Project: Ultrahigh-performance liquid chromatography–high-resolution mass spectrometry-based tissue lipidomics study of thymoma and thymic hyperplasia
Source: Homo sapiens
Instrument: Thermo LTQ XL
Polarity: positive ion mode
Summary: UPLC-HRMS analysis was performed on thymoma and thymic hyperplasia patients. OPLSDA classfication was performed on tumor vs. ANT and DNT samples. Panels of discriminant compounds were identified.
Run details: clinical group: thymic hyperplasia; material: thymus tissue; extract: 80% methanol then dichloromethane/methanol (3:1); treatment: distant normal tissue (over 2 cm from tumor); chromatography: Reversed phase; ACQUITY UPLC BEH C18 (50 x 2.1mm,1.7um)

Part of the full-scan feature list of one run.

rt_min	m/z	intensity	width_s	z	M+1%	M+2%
16.52	893.699	1.6e5	13	1	46	13
16.52	903.739	1.0e5	15	1	55	22
16.52	919.713	9.4e4	12	1	56	-
16.52	873.742	6.2e4	6	1	33	-
16.54	923.788	2.3e5	7	-	-	-
16.54	948.800	8.5e4	9	-	-	-
16.55	102.127	6.8e5	6	-	-	-
16.58	102.127	7.6e5	4	-	-	-
16.60	782.722	4.8e4	14	1	54	16
16.63	860.772	3.8e5	7	1	46	7
16.63	834.756	2.4e5	11	1	46	-
16.63	808.739	1.5e5	12	1	45	11
16.64	102.127	8.3e5	5	-	-	-
16.64	886.786	1.6e5	7	1	46	-
16.64	950.816	1.1e5	8	1	55	-
16.66	924.802	6.3e5	10	1	54	-
16.69	121.122	1.1e6	9	-	-	-
16.69	102.127	8.0e5	11	-	-	-
16.74	100.091	6.2e5	4	-	-	-
16.74	100.202	2.6e5	3	-	-	-
16.74	100.314	1.3e5	3	-	-	-
16.75	822.757	2.8e6	9	1	54	10
16.77	848.773	8.2e6	9	1	58	18
16.77	796.739	1.3e5	11	1	44	12
16.77	921.728	6.4e4	14	1	63	22
16.78	874.789	2.9e7	9	1	60	20
16.78	900.803	1.3e7	9	1	62	-
16.78	121.122	1.1e6	6	-	-	-
16.78	100.202	4.6e5	7	-	-	-
16.78	100.314	2.3e5	7	-	-	-
16.78	853.725	6.4e4	16	-	-	-
16.78	283.742	5.2e4	13	-	-	-
16.80	879.740	2.0e5	15	-	-	-
16.80	895.714	1.6e5	13	1	48	-
16.80	905.754	8.4e4	14	-	-	-
16.81	102.091	1.1e5	114	-	-	-
16.81	875.744	5.2e4	8	-	-	-
16.83	102.127	7.1e5	7	-	-	-
16.83	928.832	5.6e5	15	1	49	-
16.83	927.819	2.3e5	14	-	-	-
16.84	103.111	2.3e5	13	-	-	-
16.84	880.743	1.1e5	15	-	-	-
16.84	906.757	4.8e4	14	-	-	-
16.86	100.091	5.3e5	8	-	-	-
16.87	121.122	1.2e6	7	-	-	-
16.90	102.127	7.2e5	6	-	-	-
16.90	102.091	1.1e5	10	-	-	-
16.92	862.788	3.5e5	8	1	44	9
16.92	888.801	2.5e5	7	1	50	15
16.92	836.771	2.4e5	10	1	45	12
16.92	810.754	7.1e4	15	1	58	15
16.92	952.831	5.0e4	10	1	74	-
16.93	121.122	1.2e6	9	-	-	-
17.01	102.127	7.7e5	6	-	-	-
17.02	100.315	4.5e5	5	-	-	-
17.02	103.111	2.3e5	5	-	-	-
17.04	876.804	1.5e7	8	1	60	21
17.04	100.538	1.5e5	10	-	-	-
17.05	902.819	8.1e6	10	1	61	-
17.05	850.789	4.0e6	8	1	56	14
17.05	100.426	2.8e5	7	-	-	-
17.05	897.729	8.2e4	15	1	54	14
17.05	923.744	5.1e4	16	1	61	22
17.05	855.740	4.9e4	12	1	36	19
17.07	102.127	7.8e5	11	-	-	-
17.07	930.848	5.7e5	13	1	43	-
17.07	100.315	4.8e5	5	-	-	-
17.07	102.091	1.2e5	39	-	-	-
17.08	103.111	2.3e5	3	-	-	-
17.08	881.756	1.5e5	16	1	66	16
17.08	118.086	1.3e5	62	-	-	-
17.08	824.771	1.3e5	10	1	57	15
17.08	907.769	7.4e4	16	1	66	-
17.10	121.122	1.2e6	8	-	-	-
17.12	102.127	7.5e5	4	-	-	-
17.12	876.775	5.0e4	6	-	-	-
17.16	121.122	1.1e6	5	-	-	-
17.18	890.816	1.2e5	8	1	57	13
17.18	864.802	8.7e4	10	1	54	14
17.19	121.122	1.1e6	4	-	-	-
17.22	102.127	9.2e5	5	-	-	-
17.29	121.122	1.1e6	5	-	-	-
17.29	102.127	9.1e5	5	-	-	-
17.30	905.838	1.1e6	9	1	32	5
17.30	932.864	2.4e5	7	1	45	11
17.30	100.539	1.1e5	10	-	-	-
17.30	100.650	6.2e4	8	-	-	-
17.32	879.822	5.0e5	8	1	16	2
17.35	174.160	1.4e5	94	-	-	-
17.37	118.086	1.2e5	13	-	-	-
17.38	138.055	8.8e4	44	-	-	-
17.40	121.122	1.1e6	19	-	-	-
17.42	103.111	2.4e5	23	-	-	-
17.43	121.122	1.1e6	5	-	-	-
17.46	102.127	1.0e6	5	-	-	-
17.46	118.086	1.3e5	7	-	-	-
17.46	116.143	7.5e4	40	-	-	-
17.56	102.127	9.8e5	14	-	-	-
17.60	118.086	1.3e5	7	-	-	-
17.63	103.111	2.2e5	6	-	-	-
